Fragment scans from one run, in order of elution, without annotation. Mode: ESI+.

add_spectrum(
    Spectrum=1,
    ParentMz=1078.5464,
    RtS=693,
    mzs=[158.9615,226.9514,227.9601,294.9363,326.9062,362.9252,430.9097,431.8926,469.9288,498.8754,671.6166,702.8505,838.8342,874.9453],
    intensities=[151,1000,35,143,21,157,106,32,22,24,29,21,22,25]
)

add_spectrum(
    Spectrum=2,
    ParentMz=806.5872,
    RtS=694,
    mzs=[158.9689,226.9530,270.9791,362.9315,430.9071,639.4669,670.4167,670.6122,671.4228,671.6190,672.6219,673.5366,673.6017,674.6039],
    intensities=[111,259,38,31,38,24,26,1000,24,390,116,35,47,28]
)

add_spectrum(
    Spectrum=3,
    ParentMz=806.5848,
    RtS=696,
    mzs=[129.9925,158.9613,198.9558,226.8801,226.9491,228.9559,362.9288,430.8936,670.6097,671.6125,672.6111,673.6066,674.5872,674.6410],
    intensities=[54,130,42,39,446,39,77,38,1000,473,130,43,46,39]
)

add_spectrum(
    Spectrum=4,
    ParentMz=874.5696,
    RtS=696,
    mzs=[158.9628,226.9507,243.9351,270.9832,294.9359,299.0184,362.9176,379.9172,430.9196,438.1822,670.5461,670.6092,671.5619,671.6274],
    intensities=[715,1000,64,54,46,50,69,54,79,46,73,141,84,85]
)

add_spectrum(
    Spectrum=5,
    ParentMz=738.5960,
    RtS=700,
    mzs=[129.9853,158.9561,226.9492,242.9602,265.9476,362.9053,670.4734,670.6111,671.5899,671.6191,672.5828,673.5123,673.5778,674.5878],
    intensities=[79,92,689,70,103,83,113,1000,469,500,122,137,349,114]
)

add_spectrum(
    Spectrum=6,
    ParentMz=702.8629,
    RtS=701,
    mzs=[158.9638,226.9509,227.9473,228.9577,294.9321,362.9297,430.8958],
    intensities=[292,1000,21,21,47,107,20]
)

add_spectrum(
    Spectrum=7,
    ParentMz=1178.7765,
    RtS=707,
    mzs=[158.9631,226.9530,228.9563,270.9676,294.9367,362.9225,430.9098,498.8869,566.8877,634.8235,634.8825,702.8585,770.8392,838.8282],
    intensities=[131,731,71,64,98,253,1000,212,298,69,163,120,220,74]
)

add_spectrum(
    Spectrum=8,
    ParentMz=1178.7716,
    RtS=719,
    mzs=[158.9655,226.8982,226.9515,227.9506,362.9247,430.9110,498.8934,566.8802,634.8676,647.5416,702.8658,770.8126,770.8497,838.8508],
    intensities=[179,92,1000,95,480,679,355,318,207,88,414,122,105,83]
)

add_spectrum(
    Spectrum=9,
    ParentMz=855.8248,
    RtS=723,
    mzs=[135.0042,158.9647,226.9528,227.9662,243.9372,294.9341,311.9326,336.9257,362.8655,362.9055,379.9198,430.9046,447.9039,489.2937],
    intensities=[85,220,1000,99,166,98,168,95,84,133,125,99,159,73]
)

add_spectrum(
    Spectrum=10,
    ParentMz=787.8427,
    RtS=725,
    mzs=[158.9641,200.9625,226.9098,226.9518,243.9431,244.9524,270.9781,294.9414,311.0021,362.9225,430.9097,431.9245,447.9120,785.7330],
    intensities=[150,50,100,1000,241,51,77,81,41,54,63,40,74,39]
)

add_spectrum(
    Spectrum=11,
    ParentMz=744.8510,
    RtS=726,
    mzs=[135.0000,158.9645,200.9535,226.9514,268.9395,269.9978,270.9805,336.9289,404.8870,404.9172,406.9569,472.8972,474.9340,674.5811],
    intensities=[168,185,1000,600,123,103,484,706,130,237,151,96,83,79]
)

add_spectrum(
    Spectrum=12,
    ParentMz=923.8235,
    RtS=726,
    mzs=[158.9606,200.9464,226.9492,243.9445,294.9415,311.9252,362.9156,378.9128,379.9206,404.9169,430.9158,447.8947,498.9002,514.8879],
    intensities=[102,136,1000,249,117,139,188,77,137,92,159,167,92,80]
)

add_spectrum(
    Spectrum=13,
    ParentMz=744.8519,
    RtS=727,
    mzs=[135.0029,158.9708,200.9111,200.9520,216.9252,226.9087,226.9527,243.9478,268.9431,270.9713,336.9226,404.9166,430.9207,673.6185],
    intensities=[167,72,63,1000,52,48,347,58,45,208,249,150,47,53]
)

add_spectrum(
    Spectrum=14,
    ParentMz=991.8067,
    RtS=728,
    mzs=[158.9711,216.9271,226.9517,243.9390,294.9398,310.9104,362.9220,378.9187,379.8839,404.8997,430.9048,447.8906,515.8970,583.8770],
    intensities=[163,153,1000,343,207,143,231,120,99,93,240,202,93,146]
)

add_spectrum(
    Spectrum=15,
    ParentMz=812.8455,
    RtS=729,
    mzs=[107.9676,158.9581,184.0736,200.8868,200.9532,216.9218,226.9512,268.9414,270.9796,294.9294,336.9224,362.9200,404.8980,472.8961],
    intensities=[80,141,613,131,1000,98,354,158,82,111,260,131,132,103]
)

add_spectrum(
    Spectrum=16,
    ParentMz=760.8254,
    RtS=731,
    mzs=[158.9451,158.9691,174.9533,184.0742,200.9528,216.9180,218.9155,226.9148,226.9518,294.9111,336.9286,362.9162,404.9132,420.8628],
    intensities=[88,213,59,175,246,330,75,65,1000,59,150,111,56,78]
)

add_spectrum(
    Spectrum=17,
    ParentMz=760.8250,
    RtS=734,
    mzs=[158.9646,184.0742,200.9533,216.9225,218.9186,226.9513,227.9479,336.9272,352.9018,362.9266,404.9173,420.8866,472.9199,608.8799],
    intensities=[195,59,293,252,90,1000,45,156,119,106,59,78,59,47]
)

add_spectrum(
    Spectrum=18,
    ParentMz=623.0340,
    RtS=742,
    mzs=[331.9483,351.9640,393.9608,395.9689,413.9756,415.9766,455.9864,457.9778,475.9950,477.9890,540.0084,540.9946,558.0070,623.0307],
    intensities=[148,97,113,83,111,103,162,137,283,414,1000,130,264,865]
)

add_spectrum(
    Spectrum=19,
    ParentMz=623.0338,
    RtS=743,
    mzs=[269.9355,331.9575,351.9539,393.9674,395.9667,413.9780,415.9784,455.9870,475.9948,477.9929,540.0074,541.0076,558.0139,623.0327],
    intensities=[110,193,139,247,106,151,177,259,306,467,1000,134,321,993]
)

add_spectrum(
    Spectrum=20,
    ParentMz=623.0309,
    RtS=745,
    mzs=[287.9453,329.9550,331.9491,352.9469,393.9744,413.9759,415.9713,455.9827,475.9903,477.9879,540.0077,541.0065,558.0246,623.0322],
    intensities=[69,77,124,61,237,124,109,171,192,457,1000,111,327,823]
)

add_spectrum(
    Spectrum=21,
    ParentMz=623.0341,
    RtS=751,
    mzs=[331.9543,351.9610,353.9549,393.9700,413.9770,415.9701,455.9897,457.9840,475.9933,477.9915,540.0064,541.0090,558.0175,623.0316],
    intensities=[143,91,82,304,182,170,249,87,261,469,1000,126,408,973]
)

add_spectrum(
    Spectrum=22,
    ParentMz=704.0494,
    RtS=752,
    mzs=[184.0437,184.0695,226.9432,327.9866,446.8124,541.9503,552.9443,612.2588,643.8018,643.9417,644.0157,645.0208],
    intensities=[53,74,49,56,51,49,61,51,61,149,1000,277]
)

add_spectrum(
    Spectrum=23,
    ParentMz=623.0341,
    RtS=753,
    mzs=[289.9425,331.9505,351.9577,393.9686,413.9753,415.9751,455.9850,457.9851,475.9885,477.9912,540.0072,541.0030,558.0171,623.0325],
    intensities=[97,134,84,271,163,138,211,90,267,425,1000,96,340,813]
)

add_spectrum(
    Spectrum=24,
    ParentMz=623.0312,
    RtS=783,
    mzs=[287.9500,289.9411,331.9558,351.9601,393.9710,413.9714,415.9719,455.9866,475.9932,477.9873,540.0065,541.0125,558.0198,623.0336],
    intensities=[67,95,158,87,218,150,180,219,253,422,1000,132,321,876]
)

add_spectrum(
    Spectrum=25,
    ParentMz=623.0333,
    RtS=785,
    mzs=[289.9412,291.9392,331.9535,351.9570,393.9701,413.9746,415.9723,455.9886,475.9967,477.9886,540.0064,541.0082,558.0168,623.0317],
    intensities=[82,75,159,83,268,140,158,227,227,375,1000,136,389,823]
)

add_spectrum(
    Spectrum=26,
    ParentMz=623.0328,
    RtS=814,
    mzs=[289.9449,331.9546,351.9614,393.9711,413.9787,415.9706,455.9861,457.9856,475.9941,477.9879,540.0056,541.0095,558.0161,623.0314],
    intensities=[83,120,84,261,188,150,208,58,221,441,1000,135,351,984]
)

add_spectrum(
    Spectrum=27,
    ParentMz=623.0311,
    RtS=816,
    mzs=[289.9403,331.9526,351.9602,393.9721,413.9768,415.9695,455.9868,457.9817,475.9935,477.9894,540.0064,541.0092,558.0181,623.0312],
    intensities=[76,122,113,242,182,143,202,78,219,389,1000,124,356,933]
)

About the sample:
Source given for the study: animalia
Mass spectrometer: maXis
Preparation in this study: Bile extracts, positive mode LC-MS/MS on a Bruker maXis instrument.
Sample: material: intestine; method: positive mode LC-MS/MS, maXis
Data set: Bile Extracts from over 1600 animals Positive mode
